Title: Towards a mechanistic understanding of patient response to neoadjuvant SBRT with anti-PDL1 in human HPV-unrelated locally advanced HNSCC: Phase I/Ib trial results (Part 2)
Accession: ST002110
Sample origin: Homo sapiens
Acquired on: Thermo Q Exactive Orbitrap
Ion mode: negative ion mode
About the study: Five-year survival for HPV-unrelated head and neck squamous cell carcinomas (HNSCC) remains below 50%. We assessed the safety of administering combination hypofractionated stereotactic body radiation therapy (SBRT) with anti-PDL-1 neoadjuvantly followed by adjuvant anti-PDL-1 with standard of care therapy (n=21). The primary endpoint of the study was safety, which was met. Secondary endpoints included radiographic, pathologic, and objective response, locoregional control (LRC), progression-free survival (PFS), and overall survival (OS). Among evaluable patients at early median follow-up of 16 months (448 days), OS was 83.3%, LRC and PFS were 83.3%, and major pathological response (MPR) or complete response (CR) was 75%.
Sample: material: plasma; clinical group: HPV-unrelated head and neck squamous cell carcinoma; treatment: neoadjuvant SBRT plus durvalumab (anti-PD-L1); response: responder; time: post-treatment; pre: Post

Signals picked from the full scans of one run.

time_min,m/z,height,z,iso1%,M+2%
1.38,142.025,9.3e3,-,-,-
1.38,154.025,8.4e3,-,-,-
1.38,207.077,7.6e3,-,-,-
1.38,145.024,5.9e3,-,-,-
1.38,159.939,5.9e3,-,-,-
1.38,87.027,5.3e3,-,-,-
1.38,171.040,4.3e3,-,-,-
1.39,93.008,5.9e4,-,-,-
1.39,94.003,3.3e4,-,-,-
1.39,121.998,1.5e4,-,-,-
1.39,146.060,3.8e3,-,-,-
1.40,118.013,8.4e3,-,-,-
1.40,246.038,7.8e3,-,-,-
1.40,118.931,6.0e3,-,-,-
1.41,131.035,1.7e4,-,-,-
1.41,139.014,1.1e4,-,-,-
1.41,138.928,4.5e3,-,-,-
1.41,211.921,4.3e3,-,-,-
1.42,238.870,6.6e3,-,-,-
1.42,133.998,6.0e3,-,-,-
1.42,166.025,5.2e3,-,-,-
1.42,135.038,3.5e3,-,-,-
1.43,151.014,5.7e3,-,-,-
1.43,225.061,4.7e3,-,-,-
1.44,88.987,7.7e4,-,-,-
1.44,257.819,2.6e4,-,-,-
1.44,299.802,2.0e4,-,-,-
1.44,117.029,1.7e4,-,-,-
1.44,165.836,1.7e4,-,-,-
1.44,118.925,1.5e4,-,-,-
1.44,259.816,1.0e4,-,-,-
1.44,154.946,1.0e4,-,-,-
1.44,110.969,7.7e3,-,-,-
1.44,196.854,7.7e3,-,-,-
1.44,177.859,7.0e3,-,-,-
1.44,212.915,6.9e3,-,-,-
1.44,234.872,6.3e3,-,-,-
1.44,136.908,6.2e3,-,-,-
1.44,129.018,5.9e3,-,-,-
1.44,292.945,5.9e3,-,-,-
1.44,187.888,5.8e3,-,-,-
1.44,110.974,5.1e3,-,-,-
1.44,116.042,4.7e3,-,-,-
1.44,196.905,4.7e3,-,-,-
1.44,147.019,4.5e3,-,-,-
1.45,380.714,1.2e5,-,-,-
1.45,193.910,3.9e4,-,-,-
1.45,255.822,2.8e4,-,-,-
1.45,172.957,2.4e4,-,-,-
1.45,118.898,1.1e4,-,-,-
1.45,180.859,9.4e3,-,-,-
1.45,178.858,8.3e3,-,-,-
1.45,131.034,7.7e3,-,-,-
1.45,212.849,7.4e3,-,-,-
1.45,161.937,5.9e3,-,-,-
1.45,119.034,5.3e3,-,-,-
1.45,107.925,5.3e3,-,-,-
1.45,108.044,4.8e3,-,-,-
1.45,176.858,4.6e3,-,-,-
1.45,179.935,4.6e3,-,-,-
1.45,126.864,3.9e3,-,-,-
1.45,188.887,5.5e3,-,-,-
1.45,129.017,5.1e3,-,-,-
1.45,194.853,5.0e3,-,-,-
1.46,210.900,7.6e3,-,-,-
1.47,190.887,8.7e3,-,-,-
1.47,237.871,5.5e3,-,-,-
1.47,92.963,5.1e3,-,-,-
1.47,203.056,4.5e3,-,-,-
1.47,162.019,4.5e3,-,-,-
1.48,99.007,1.4e4,-,-,-
1.48,255.087,9.8e3,-,-,-
1.48,290.775,5.5e3,-,-,-
1.48,125.023,4.9e3,-,-,-
1.49,133.014,4.5e3,-,-,-
1.49,111.044,4.0e3,-,-,-
1.50,131.035,1.0e4,-,-,-
1.50,105.029,5.4e3,-,-,-
1.51,119.049,5.5e3,-,-,-
1.51,165.055,1.0e5,1,9,-
1.51,121.064,7.7e3,-,-,-
1.51,233.043,4.8e3,-,-,-
1.51,121.941,4.4e3,-,-,-
1.52,148.014,5.0e3,-,-,-
1.53,195.065,1.3e4,-,-,-
1.53,134.071,5.3e3,-,-,-
1.53,207.105,5.0e3,-,-,-
1.54,91.029,1.3e5,-,-,-
1.54,114.018,5.0e4,-,-,-
1.54,140.985,5.0e4,-,-,-
1.54,103.002,4.3e4,-,-,-
1.54,116.034,4.2e4,-,-,-
1.54,155.001,1.2e4,-,-,-
1.54,104.010,7.5e3,-,-,-
1.54,193.815,6.7e3,-,-,-
1.54,159.040,6.4e3,-,-,-
1.54,152.034,5.4e3,-,-,-
1.54,171.040,4.6e3,-,-,-
1.54,153.091,4.1e3,-,-,-
1.55,76.986,3.5e4,-,-,-
1.55,129.018,6.8e3,-,-,-
1.55,108.027,6.0e3,-,-,-
1.55,126.934,6.0e3,-,-,-
1.55,139.907,4.9e3,-,-,-
1.55,136.908,4.5e3,-,-,-
1.55,138.928,4.2e3,-,-,-
1.56,163.839,1.7e4,-,-,-
1.56,177.844,7.6e3,-,-,-
1.57,343.026,1.7e5,1,10,-
1.57,197.807,1.3e5,-,-,-
1.57,195.810,1.0e5,-,-,-
1.57,167.833,5.6e3,-,-,-
1.57,199.804,5.6e4,-,-,-
1.57,88.003,5.6e4,-,-,-
1.57,129.029,3.2e4,-,-,-
1.57,150.888,1.5e4,-,-,-
1.57,128.045,9.7e3,-,-,-
1.57,66.016,6.1e3,-,-,-
1.57,76.957,5.5e3,-,-,-
1.57,230.996,5.4e3,-,-,-
1.57,112.026,4.4e3,-,-,-
1.58,90.018,3.2e4,-,-,-
1.58,132.029,1.4e4,-,-,-
1.58,243.909,1.1e4,-,-,-
1.58,140.001,7.6e3,-,-,-
1.58,174.860,6.7e3,-,-,-
1.58,224.938,5.9e3,-,-,-
1.58,206.871,5.7e3,-,-,-
1.58,143.034,5.5e3,-,-,-
1.58,144.029,5.1e3,-,-,-
1.58,100.924,4.2e3,-,-,-
1.58,126.943,4.1e3,-,-,-
1.59,91.029,1.3e5,-,-,-
1.59,196.842,1.2e5,-,-,-
1.59,102.018,4.0e4,-,-,-
1.59,206.861,3.0e4,-,-,-
1.59,141.029,2.7e4,-,-,-
1.59,69.016,1.6e4,-,-,-
1.59,194.056,8.6e3,-,-,-
1.59,179.841,7.6e3,-,-,-
1.59,130.013,7.3e3,-,-,-
1.59,214.948,7.0e3,-,-,-
1.59,123.038,6.4e3,-,-,-
1.59,216.033,5.9e3,-,-,-
1.59,145.024,5.8e3,-,-,-
1.59,79.016,5.6e3,-,-,-
1.59,365.003,5.5e3,-,-,-
1.59,124.998,5.3e3,-,-,-
1.59,109.014,5.1e3,-,-,-
1.59,89.924,4.7e3,-,-,-
1.59,209.067,4.7e3,-,-,-
1.60,183.926,2.2e4,-,-,-
1.60,309.823,4.4e3,-,-,-
1.60,128.932,3.8e3,-,-,-
1.61,156.040,9.9e3,-,-,-
1.61,105.029,6.0e3,-,-,-
1.62,114.038,1.3e4,-,-,-
1.62,131.035,1.1e4,-,-,-
1.62,131.045,9.8e3,-,-,-
1.62,85.998,9.0e3,-,-,-
1.62,150.946,6.3e3,-,-,-
1.62,239.077,5.2e3,-,-,-
1.63,188.985,9.1e4,1,9,-
1.63,174.889,2.9e4,-,-,-
1.63,200.836,1.3e4,-,-,-
1.63,168.040,1.0e4,-,-,-
1.63,147.019,5.5e3,-,-,-
1.63,241.217,4.8e3,-,-,-
1.63,340.000,4.6e3,-,-,-
1.63,126.864,4.4e3,-,-,-
1.63,116.078,3.6e3,-,-,-
1.64,100.003,6.3e4,-,-,-
1.64,142.899,4.1e4,-,-,-
1.64,116.053,1.1e4,-,-,-
1.64,131.035,9.8e3,-,-,-
1.64,218.950,7.8e3,-,-,-
1.64,86.006,7.3e3,-,-,-
1.64,115.002,5.8e3,-,-,-
1.64,142.974,5.7e3,-,-,-
1.64,232.921,4.8e3,-,-,-
1.64,129.017,4.7e3,-,-,-
1.64,203.057,4.3e3,-,-,-
1.65,154.050,5.7e3,-,-,-
1.65,76.002,5.4e3,-,-,-
1.65,138.889,5.2e3,-,-,-
1.65,172.105,5.0e3,-,-,-
1.65,184.889,5.0e3,-,-,-
1.65,119.033,4.7e3,-,-,-
1.65,171.040,4.2e3,-,-,-
1.66,125.054,5.3e3,-,-,-
1.67,116.971,4.9e3,-,-,-
1.67,290.775,4.8e3,-,-,-
1.67,147.055,4.5e3,-,-,-
1.67,131.000,4.4e3,-,-,-
1.68,100.963,6.6e3,-,-,-
1.68,98.043,3.9e3,-,-,-
1.69,198.839,7.8e4,-,-,-
1.69,146.964,1.2e4,-,-,-
1.69,129.018,5.8e3,-,-,-
1.69,294.812,5.5e3,-,-,-
1.69,119.946,1.1e4,-,-,-
1.69,130.956,6.6e3,-,-,-
1.69,68.994,6.5e3,-,-,-
1.69,171.001,6.3e3,-,-,-
1.69,152.885,4.2e3,-,-,-
1.70,180.066,8.4e3,-,-,-
1.70,171.019,7.8e3,-,-,-
1.70,183.897,5.5e3,-,-,-
1.70,124.003,5.2e3,-,-,-
1.70,135.944,4.8e3,-,-,-
1.70,143.034,4.8e3,-,-,-
1.70,146.982,4.8e3,-,-,-
1.71,74.023,7.5e4,-,-,-
1.72,130.086,2.2e4,-,-,-
1.72,73.015,1.0e4,-,-,-
1.73,86.023,1.5e5,-,-,-
1.73,95.024,1.4e5,-,-,-
1.73,115.919,1.1e5,1,11,-
1.73,164.071,6.1e4,-,-,-
1.73,140.045,5.9e4,-,-,-
1.73,131.070,5.2e4,-,-,-
1.73,98.034,5.0e4,-,-,-
1.73,137.034,4.6e4,-,-,-
1.73,160.934,3.5e4,-,-,-
1.73,101.034,3.5e4,-,-,-
1.73,139.050,3.5e4,-,-,-
1.73,110.023,2.7e4,-,-,-
1.73,112.039,2.5e4,-,-,-
1.73,166.061,2.5e4,-,-,-
1.73,215.092,2.4e4,-,-,-
1.73,124.039,1.4e4,-,-,-
1.73,238.834,1.4e4,-,-,-
1.73,111.055,1.0e4,-,-,-
1.73,93.033,1.8e5,-,-,-
1.73,174.055,1.7e5,-,-,-
1.73,137.023,1.7e5,-,-,-
1.73,97.039,1.4e5,-,-,-
1.73,144.922,1.3e5,-,-,-
1.73,116.049,1.2e5,-,-,-
1.73,261.041,1.1e5,-,-,-
1.73,213.113,1.1e5,-,-,-
1.73,100.932,9.8e4,-,-,-
1.73,130.065,9.5e4,-,-,-
1.73,117.927,8.6e4,-,-,-
1.73,99.924,7.4e4,-,-,-
1.73,128.958,6.4e4,-,-,-
1.73,87.018,3.5e4,-,-,-
1.73,100.039,3.1e4,-,-,-
1.73,122.023,2.9e4,-,-,-
1.73,114.933,2.6e4,-,-,-
1.73,346.993,2.5e4,-,-,-
1.73,167.034,2.5e4,-,-,-
1.73,92.973,2.4e4,-,-,-
1.73,94.028,2.3e4,-,-,-
1.73,244.931,2.2e4,-,-,-
1.73,138.030,2.1e4,-,-,-
1.73,112.998,2.0e4,-,-,-
1.73,79.029,2.0e4,-,-,-
1.73,115.005,1.7e4,-,-,-
1.73,89.013,1.6e4,-,-,-
1.73,88.011,1.3e4,-,-,-
1.73,196.910,1.3e4,-,-,-
1.74,225.059,1.5e5,-,-,-
1.74,202.050,1.5e5,-,-,-
1.74,160.841,1.4e5,-,-,-
1.74,204.066,1.3e5,-,-,-
1.74,225.069,1.2e5,-,-,-
1.74,162.838,1.1e5,-,-,-
1.74,79.955,7.8e4,-,-,-
1.74,232.059,7.2e4,-,-,-
1.74,255.233,5.7e4,-,-,-
1.74,171.047,5.7e4,-,-,-
1.74,229.108,5.5e4,-,-,-
1.74,101.059,4.7e4,-,-,-
1.74,129.091,4.6e4,-,-,-
1.74,141.016,2.9e4,-,-,-
1.74,215.009,2.9e4,-,-,-
1.74,113.988,2.7e4,-,-,-
1.74,216.900,2.2e4,-,-,-
1.74,180.972,1.7e4,-,-,-
1.74,156.066,1.7e4,-,-,-
1.74,67.029,1.7e4,-,-,-
1.74,259.119,1.6e4,-,-,-
1.74,141.054,1.5e4,-,-,-
1.74,112.014,1.5e4,-,-,-
1.74,96.044,1.3e4,-,-,-
1.74,141.066,1.2e4,-,-,-
1.75,495.223,1.6e5,-,-,-
1.75,190.948,1.6e5,-,-,-
1.75,541.265,1.5e5,1,31,-
1.75,143.070,1.4e5,-,-,-
1.75,164.926,1.3e5,-,-,-
1.75,539.250,1.2e5,-,-,-
1.75,204.943,1.1e5,-,-,-
1.75,186.113,8.5e4,-,-,-
1.75,160.953,8.0e4,-,-,-
1.75,185.081,6.6e4,-,-,-
1.75,262.620,6.6e4,-,-,-
1.75,218.996,6.4e4,-,-,-
1.75,242.943,5.7e4,-,-,-
1.75,144.961,4.4e4,-,-,-
1.75,240.911,4.1e4,-,-,-
1.75,218.959,4.0e4,-,-,-
1.75,166.923,3.6e4,-,-,-
1.75,509.239,3.5e4,-,-,-
1.75,242.139,3.0e4,-,-,-
1.75,217.107,2.4e4,-,-,-
1.75,180.899,2.2e4,-,-,-
1.75,118.965,2.2e4,-,-,-
1.75,217.003,2.1e4,-,-,-
1.75,244.155,1.7e4,-,-,-
1.75,193.050,1.7e4,-,-,-
1.75,257.103,1.6e4,-,-,-
1.75,146.922,1.7e5,-,-,-
1.75,149.936,1.6e5,-,-,-
1.75,279.614,1.4e5,-,-,-
1.75,193.926,1.3e5,-,-,-
1.75,192.928,1.2e5,-,-,-
1.75,385.169,1.2e5,-,-,-
1.75,258.171,9.5e4,-,-,-
1.75,155.070,9.4e4,-,-,-
1.75,243.123,9.1e4,-,-,-
1.75,90.932,8.0e4,-,-,-
1.75,160.938,7.0e4,-,-,-
1.75,151.050,6.4e4,-,-,-
1.75,130.982,6.3e4,-,-,-
1.75,288.620,6.2e4,-,-,-
1.75,148.918,6.2e4,-,-,-
1.75,248.973,5.8e4,-,-,-
1.75,194.924,4.9e4,-,-,-
1.75,163.951,4.8e4,-,-,-
1.75,147.920,4.4e4,-,-,-
1.75,207.941,4.3e4,-,-,-
1.75,91.930,3.3e4,-,-,-
1.75,198.113,3.3e4,-,-,-
1.75,162.933,3.3e4,-,-,-
1.75,273.134,2.8e4,-,-,-
1.75,208.939,2.7e4,-,-,-
1.75,220.960,2.3e4,-,-,-
1.75,148.949,2.2e4,-,-,-
1.75,221.957,2.2e4,-,-,-
1.75,234.975,2.2e4,-,-,-
1.75,261.914,1.8e4,-,-,-
1.75,329.161,1.5e4,-,-,-
1.76,185.074,1.7e5,2,12,-
1.76,261.134,9.0e4,-,-,-
1.76,145.086,6.4e4,-,-,-
1.76,213.025,4.2e4,-,-,-
1.76,283.119,4.1e4,-,-,-
1.76,241.108,4.0e4,-,-,-
1.76,367.140,3.4e4,-,-,-
1.76,125.096,3.2e4,-,-,-
1.76,217.144,2.5e4,-,-,-
1.76,285.134,2.4e4,-,-,-
1.76,237.076,2.3e4,-,-,-
1.76,315.145,1.5e4,-,-,-
1.77,200.128,1.7e5,-,-,-
1.77,215.001,1.3e5,-,-,-
1.77,192.082,1.1e5,2,18,-
1.77,415.197,9.4e4,-,-,-
1.77,115.075,9.1e4,-,-,-
1.77,169.086,7.5e4,-,-,-
1.77,199.097,7.4e4,-,-,-
1.77,197.081,6.4e4,-,-,-
1.77,280.993,5.1e4,-,-,-
1.77,282.991,5.0e4,-,-,-
1.77,269.139,3.9e4,-,-,-
1.77,165.055,3.7e4,-,-,-
1.77,117.054,3.6e4,-,-,-
1.77,155.107,2.4e4,-,-,-
1.77,99.007,2.3e4,-,-,-
1.77,229.017,2.2e4,-,-,-
1.77,289.075,1.8e5,1,13,-
1.77,242.997,1.1e5,-,-,-
1.77,416.156,1.1e5,-,-,-
1.77,271.155,1.0e5,-,-,-
1.77,391.134,1.0e5,-,-,-
1.77,157.122,1.0e5,-,-,-
1.77,255.631,8.9e4,-,-,-
1.77,217.017,8.8e4,-,-,-
1.77,453.085,7.0e4,-,-,-
1.77,411.119,6.7e4,-,-,-
1.77,227.092,6.7e4,-,-,-
1.77,483.118,5.6e4,-,-,-
1.77,328.162,5.1e4,-,-,-
1.77,241.057,5.0e4,-,-,-
1.77,565.302,4.4e4,-,-,-
1.77,113.023,4.3e4,-,-,-
1.77,331.176,4.3e4,-,-,-
1.77,180.989,4.2e4,-,-,-
1.77,91.002,3.7e4,-,-,-
1.77,203.128,3.2e4,-,-,-
1.77,239.128,2.8e4,-,-,-
1.77,299.150,2.7e4,-,-,-
1.77,287.063,2.7e4,-,-,-
1.77,301.166,2.6e4,-,-,-
1.77,181.086,2.5e4,-,-,-
1.77,493.244,2.4e4,-,-,-
1.77,315.181,2.2e4,-,-,-
1.77,313.165,2.1e4,-,-,-
